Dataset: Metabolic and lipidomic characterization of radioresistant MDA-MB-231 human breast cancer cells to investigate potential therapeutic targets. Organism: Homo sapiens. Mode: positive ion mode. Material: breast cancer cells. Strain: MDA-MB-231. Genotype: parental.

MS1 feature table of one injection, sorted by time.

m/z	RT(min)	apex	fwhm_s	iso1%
618.0	1.66	1.9e4	1	-
625.0	1.66	2.6e4	14	-
721.4	1.66	2.5e4	14	-
895.2	1.66	1.9e4	2	86
782.5	1.67	2.8e4	4	-
791.0	1.67	2.4e4	6	-
706.6	1.67	2.2e4	9	-
824.3	1.67	2.0e4	9	-
586.1	1.67	1.8e4	2	-
684.0	1.67	1.7e4	6	-
563.4	1.67	2.6e4	2	-
576.7	1.67	2.6e4	18	-
832.8	1.67	2.5e4	1	-
718.4	1.67	2.3e4	2	-
1168.4	1.67	2.2e4	4	102
628.0	1.67	2.1e4	5	-
772.6	1.67	1.9e4	10	-
612.7	1.67	1.8e4	1	-
583.0	1.67	1.8e4	3	-
1056.3	1.67	1.8e4	2	-
811.4	1.67	1.8e4	10	-
772.8	1.67	1.7e4	8	-
627.1	1.67	2.5e4	2	-
796.7	1.67	2.2e4	8	-
576.5	1.67	2.2e4	4	-
704.7	1.67	2.1e4	3	59
575.8	1.67	2.0e4	2	-
796.2	1.67	1.7e4	1	-
617.0	1.67	2.1e4	7	-
795.6	1.67	2.1e4	8	-
1034.7	1.67	2.0e4	10	-
811.2	1.67	1.9e4	10	-
734.5	1.67	3.4e4	2	-
833.7	1.67	2.5e4	10	-
626.8	1.67	2.2e4	3	-
642.0	1.67	1.7e4	5	-
688.4	1.67	1.7e4	1	-
794.6	1.67	1.7e4	3	-
812.6	1.67	1.7e4	3	-
804.7	1.68	3.1e4	2	-
768.6	1.68	2.7e4	5	-
1043.4	1.68	1.7e4	1	-
763.5	1.68	1.7e4	4	-
816.7	1.68	2.9e4	10	-
613.2	1.68	2.2e4	9	-
834.4	1.68	2.2e4	4	55
798.5	1.68	2.1e4	2	-
508.8	1.68	1.9e4	1	-
770.5	1.68	1.7e4	17	64
825.4	1.68	1.7e4	4	-
832.7	1.68	2.6e4	8	-
704.5	1.68	2.1e4	11	-
799.1	1.68	1.9e4	4	-
594.1	1.69	2.6e4	6	-
617.2	1.69	1.7e4	3	-
616.6	1.69	1.6e4	6	-
759.1	1.69	3.2e4	9	-
579.1	1.69	2.7e4	3	-
744.6	1.69	2.2e4	3	-
1035.4	1.69	2.1e4	4	-
550.3	1.69	1.6e4	5	-
746.5	1.69	3.0e4	13	55
734.6	1.69	2.7e4	1	-
984.8	1.69	2.0e4	4	-
810.5	1.69	1.8e4	6	-
1068.9	1.69	1.7e4	2	93
706.6	1.69	1.9e4	5	-
522.7	1.69	1.8e4	6	-
1013.8	1.69	2.3e4	1	-
774.9	1.69	2.1e4	18	-
831.3	1.69	1.7e4	10	-
794.5	1.70	2.0e4	12	-
1036.0	1.70	1.9e4	1	-
1037.9	1.70	1.8e4	4	-
769.8	1.70	1.7e4	1	-
624.9	1.70	3.0e4	11	-
522.7	1.70	2.2e4	2	-
815.1	1.70	2.2e4	2	-
790.4	1.70	1.9e4	2	-
825.5	1.70	1.7e4	5	-
795.9	1.70	1.8e4	8	-
599.2	1.70	1.8e4	2	-
640.3	1.70	1.7e4	3	-
817.0	1.70	2.6e4	8	-
1036.2	1.70	2.3e4	3	-
747.4	1.70	2.3e4	8	67
775.2	1.70	1.8e4	0	-
609.2	1.70	2.4e4	1	-
806.6	1.70	2.1e4	7	76
831.0	1.70	1.9e4	5	-
896.0	1.70	1.9e4	1	-
630.9	1.70	1.7e4	2	-
808.6	1.71	2.9e4	4	-
622.6	1.71	2.1e4	2	-
606.6	1.71	1.8e4	8	-
806.2	1.71	1.8e4	6	-
1127.8	1.71	1.7e4	2	-
784.6	1.71	3.4e4	5	-
758.2	1.71	2.8e4	2	-
793.4	1.71	2.0e4	10	-
824.0	1.71	1.7e4	3	-
784.6	1.71	3.1e4	3	-
814.7	1.71	2.4e4	3	-
960.0	1.71	2.3e4	2	-
607.8	1.71	2.1e4	15	-
687.8	1.71	1.9e4	1	-
823.7	1.71	1.8e4	1	-
798.5	1.71	1.8e4	3	-
575.6	1.71	1.6e4	1	-
563.1	1.71	3.3e4	3	-
816.0	1.71	2.1e4	6	-
600.5	1.71	1.7e4	5	-
761.2	1.71	3.4e4	2	-
733.5	1.71	3.0e4	9	-
578.1	1.71	2.9e4	8	-
782.6	1.71	2.8e4	2	66
626.9	1.71	2.8e4	2	-
772.3	1.71	2.0e4	2	-
730.5	1.71	2.0e4	9	57
581.1	1.71	1.9e4	2	-
809.8	1.71	1.8e4	13	-
537.2	1.71	1.7e4	5	-
817.1	1.72	3.2e4	7	-
834.1	1.72	2.5e4	5	76
508.6	1.72	2.1e4	3	-
643.1	1.72	1.9e4	5	56
775.6	1.72	1.8e4	2	-
794.3	1.72	1.7e4	6	-
1035.6	1.72	2.3e4	6	-
595.9	1.72	2.3e4	8	-
733.1	1.72	2.2e4	2	-
1168.6	1.72	1.9e4	3	-
791.3	1.72	1.7e4	6	-
609.6	1.72	3.0e4	7	-
612.9	1.72	2.6e4	7	58
775.3	1.72	2.4e4	8	-
785.3	1.72	3.0e4	9	-
798.7	1.72	2.2e4	4	-
631.1	1.72	1.8e4	7	-
735.0	1.72	1.8e4	2	-
820.4	1.72	3.3e4	3	-
748.4	1.72	2.0e4	10	-
641.0	1.72	1.9e4	9	-
825.1	1.72	1.8e4	11	-
1034.5	1.72	1.8e4	7	-
1169.4	1.72	1.7e4	5	80
826.8	1.72	1.7e4	1	-
1009.1	1.73	3.4e4	6	-
608.5	1.73	3.2e4	2	-
594.4	1.73	3.2e4	2	-
895.8	1.73	2.3e4	4	83
718.6	1.73	2.3e4	2	-
628.6	1.73	1.9e4	2	55
835.8	1.73	1.7e4	8	-
597.0	1.73	1.6e4	1	-
576.5	1.73	2.9e4	7	-
817.9	1.73	2.6e4	3	-
746.3	1.73	2.5e4	3	-
585.1	1.73	2.2e4	2	52
1008.8	1.73	2.0e4	6	-
623.1	1.73	2.0e4	7	-
641.6	1.73	2.0e4	12	-
810.1	1.73	1.9e4	2	-
632.8	1.73	1.8e4	8	-
704.7	1.73	2.5e4	1	-
564.2	1.73	2.5e4	5	-
706.5	1.73	2.2e4	7	-
792.3	1.73	1.8e4	7	-
625.5	1.73	1.8e4	1	-
1042.7	1.73	1.8e4	7	78
749.7	1.73	1.7e4	1	-
785.3	1.73	2.8e4	11	-
591.7	1.73	2.2e4	10	-
985.4	1.73	2.2e4	13	89
622.8	1.73	2.1e4	12	-
504.5	1.73	1.9e4	3	-
640.5	1.73	1.8e4	9	-
1080.9	1.73	1.8e4	3	-
600.0	1.73	1.7e4	1	-
676.6	1.73	1.7e4	10	-
1044.3	1.73	1.7e4	11	-
595.0	1.73	3.4e4	2	-
719.9	1.73	2.6e4	3	-
842.9	1.73	2.0e4	9	-
896.4	1.73	2.0e4	1	69
579.1	1.74	3.1e4	4	-
703.4	1.74	2.2e4	7	-
834.9	1.74	2.1e4	3	-
614.0	1.74	2.0e4	7	-
706.2	1.74	1.7e4	5	-
808.9	1.74	1.7e4	1	-
624.3	1.74	2.4e4	6	-
837.2	1.74	1.7e4	1	-
944.1	1.74	1.7e4	6	93
685.1	1.74	1.7e4	4	-
608.7	1.74	3.2e4	7	-
822.7	1.74	2.5e4	11	-
598.7	1.74	2.2e4	12	-
1035.7	1.74	2.1e4	5	-
562.5	1.74	2.1e4	4	-
823.1	1.74	2.0e4	5	-
821.6	1.74	1.8e4	4	-
776.0	1.74	1.8e4	8	-
625.9	1.74	1.8e4	3	-
734.5	1.74	3.1e4	8	-
684.0	1.74	2.3e4	4	-
522.3	1.74	1.8e4	5	-
1029.7	1.74	1.8e4	2	-
615.0	1.74	2.4e4	10	-
718.5	1.74	2.4e4	7	-
833.1	1.74	2.3e4	5	-
1042.0	1.74	1.9e4	3	54
643.0	1.74	1.8e4	4	-
815.8	1.74	1.8e4	2	-
782.5	1.75	3.0e4	4	-
609.6	1.75	2.5e4	1	-
641.1	1.75	2.2e4	4	-
1040.7	1.75	1.8e4	4	-
813.1	1.75	1.7e4	1	-
809.5	1.75	1.7e4	2	-
820.7	1.75	2.6e4	5	-
721.5	1.75	2.5e4	11	-
985.3	1.75	2.4e4	2	-
830.6	1.75	2.0e4	6	-
1168.8	1.75	2.0e4	17	-
747.6	1.75	1.9e4	2	-
630.8	1.75	1.8e4	12	-
640.0	1.75	1.8e4	11	-
798.1	1.75	1.7e4	4	-
532.4	1.75	2.0e4	3	-
1036.7	1.75	2.0e4	15	-
823.1	1.75	1.8e4	9	-
523.0	1.75	1.7e4	3	-
1014.2	1.75	3.1e4	10	37
815.1	1.75	2.3e4	5	-
565.0	1.75	1.7e4	2	55
823.7	1.75	1.7e4	4	-
782.2	1.76	2.1e4	1	-
791.6	1.76	2.6e4	1	-
1169.4	1.76	2.1e4	4	-
744.5	1.76	2.0e4	4	-
814.4	1.76	1.8e4	5	-
836.2	1.76	1.7e4	3	67
812.5	1.76	1.7e4	4	-
597.9	1.76	1.7e4	3	-
1057.6	1.76	1.7e4	3	-
609.8	1.76	3.2e4	4	-
986.4	1.76	2.0e4	7	-
745.4	1.76	1.8e4	6	-
718.9	1.76	1.6e4	3	-
720.7	1.76	3.1e4	2	-
814.7	1.76	2.6e4	6	-
718.3	1.76	2.3e4	2	-
641.9	1.76	2.2e4	5	-
504.6	1.76	2.0e4	4	-
735.4	1.76	1.7e4	4	-
612.2	1.77	2.3e4	4	-
790.2	1.77	2.1e4	6	-
1039.3	1.77	2.0e4	4	-
585.1	1.77	2.0e4	5	-
598.7	1.77	1.8e4	4	-
896.7	1.77	1.7e4	4	56
895.4	1.77	2.5e4	3	-
592.3	1.77	2.4e4	2	-
798.9	1.77	2.2e4	15	-
522.4	1.77	1.8e4	7	-
769.2	1.77	1.8e4	1	-
828.4	1.77	1.7e4	6	57
582.6	1.77	1.7e4	4	-
585.0	1.77	2.2e4	1	-
799.4	1.77	2.0e4	2	-
792.4	1.77	1.9e4	13	-
762.6	1.77	3.1e4	4	-
576.6	1.77	2.4e4	13	-
796.3	1.77	2.0e4	10	-
563.8	1.77	2.0e4	5	-
811.4	1.77	1.9e4	7	-
641.2	1.77	1.8e4	3	-
532.1	1.77	2.8e4	10	-
1014.4	1.77	2.4e4	9	-
704.4	1.77	2.1e4	5	-
1034.1	1.77	2.1e4	3	-
1042.0	1.77	1.8e4	1	-
833.6	1.77	1.7e4	4	-
703.4	1.78	2.8e4	10	-
810.6	1.78	2.6e4	5	-
733.7	1.78	2.4e4	1	-
612.6	1.78	2.2e4	4	-
592.1	1.78	2.1e4	4	-
719.4	1.78	2.0e4	6	-
792.7	1.78	1.7e4	1	-
782.6	1.78	3.3e4	3	-
703.4	1.78	2.7e4	12	-
591.0	1.78	2.1e4	2	-
809.6	1.78	2.0e4	7	-
805.4	1.78	2.8e4	4	-
832.2	1.78	2.7e4	17	-
774.7	1.78	2.4e4	9	-
768.4	1.78	2.2e4	5	-
1168.7	1.78	1.9e4	2	-
639.8	1.78	1.8e4	4	-
575.5	1.78	1.7e4	5	-
790.3	1.78	2.3e4	5	-
775.3	1.78	2.0e4	8	-
1083.6	1.78	1.6e4	1	-
733.5	1.79	3.3e4	7	-
810.9	1.79	2.5e4	1	-
1034.7	1.79	2.0e4	5	-
678.0	1.79	2.0e4	2	-
596.6	1.79	1.8e4	10	58
826.3	1.79	1.7e4	4	-
960.9	1.79	1.7e4	1	-
626.9	1.79	2.8e4	13	-
611.9	1.79	2.8e4	6	-
590.4	1.79	1.8e4	5	-
1089.5	1.79	1.7e4	4	-
564.3	1.79	1.7e4	5	-
1058.4	1.79	2.4e4	1	-
825.3	1.79	1.8e4	1	-
1009.7	1.79	3.1e4	5	-
759.6	1.79	2.9e4	5	-
615.1	1.79	2.5e4	2	-
759.6	1.79	2.2e4	1	-
794.5	1.79	2.0e4	8	-
633.9	1.79	1.7e4	2	-
805.1	1.79	3.1e4	11	-
842.7	1.79	1.7e4	1	-
1156.7	1.80	1.8e4	1	57
813.5	1.80	1.7e4	11	-
833.6	1.80	2.4e4	14	-
895.7	1.80	2.3e4	7	-
639.2	1.80	2.1e4	7	-
744.5	1.80	2.0e4	4	66
576.8	1.80	2.9e4	9	-
816.6	1.80	2.9e4	4	-
985.3	1.80	2.2e4	9	75
640.7	1.80	2.1e4	7	-
797.6	1.80	1.8e4	7	-
1096.2	1.80	1.6e4	2	-
614.9	1.80	2.6e4	4	-
768.5	1.80	2.4e4	8	61
1036.5	1.80	2.1e4	7	-
584.5	1.80	1.9e4	1	-
643.1	1.80	1.8e4	3	-
616.8	1.80	1.8e4	9	-
799.1	1.80	1.7e4	2	-
690.3	1.80	1.7e4	4	69
632.7	1.80	2.2e4	1	-
631.0	1.80	1.9e4	1	-
792.7	1.80	1.9e4	7	-
766.4	1.80	1.8e4	2	-
791.0	1.80	1.7e4	6	-
508.7	1.81	2.8e4	4	-
613.1	1.81	2.6e4	2	-
577.7	1.81	2.3e4	1	-
704.5	1.81	2.5e4	3	-
895.1	1.81	2.3e4	4	-
806.4	1.81	1.9e4	7	-
596.8	1.81	1.7e4	7	-
1009.2	1.81	2.9e4	6	-
896.0	1.81	2.2e4	7	-
807.2	1.81	1.9e4	1	-
719.7	1.81	1.8e4	6	-
821.2	1.81	2.4e4	6	-
774.5	1.81	2.2e4	2	-
641.2	1.81	2.0e4	7	-
1055.6	1.81	1.7e4	5	-
592.7	1.81	3.1e4	3	-
625.0	1.81	3.0e4	12	-
1014.3	1.81	3.0e4	7	-
576.3	1.81	2.6e4	2	-
504.5	1.81	2.1e4	4	-
1168.1	1.81	2.0e4	4	-
480.6	1.81	1.9e4	3	-
1035.3	1.81	1.9e4	6	-
1033.8	1.81	1.7e4	2	94
1044.7	1.81	1.6e4	5	88
733.5	1.82	3.3e4	6	-
770.6	1.82	1.9e4	7	-
756.6	1.82	1.8e4	3	-
707.9	1.82	1.7e4	3	60
1009.0	1.82	3.1e4	1	-
718.5	1.82	2.8e4	6	-
762.5	1.82	2.6e4	7	-
826.6	1.82	2.4e4	2	-
1112.5	1.82	2.1e4	0	-
624.7	1.82	1.9e4	6	-
798.4	1.82	1.9e4	4	-
1037.9	1.82	1.7e4	3	-
562.9	1.82	2.9e4	4	-
816.2	1.82	2.7e4	4	-
1036.3	1.82	2.4e4	1	-
831.9	1.82	2.4e4	5	-
592.0	1.82	1.7e4	2	-
593.8	1.82	2.5e4	4	-
985.3	1.82	2.4e4	2	-
677.0	1.82	2.1e4	15	-
1169.0	1.82	2.0e4	2	-
1040.4	1.82	1.8e4	2	-
810.3	1.83	2.0e4	4	-
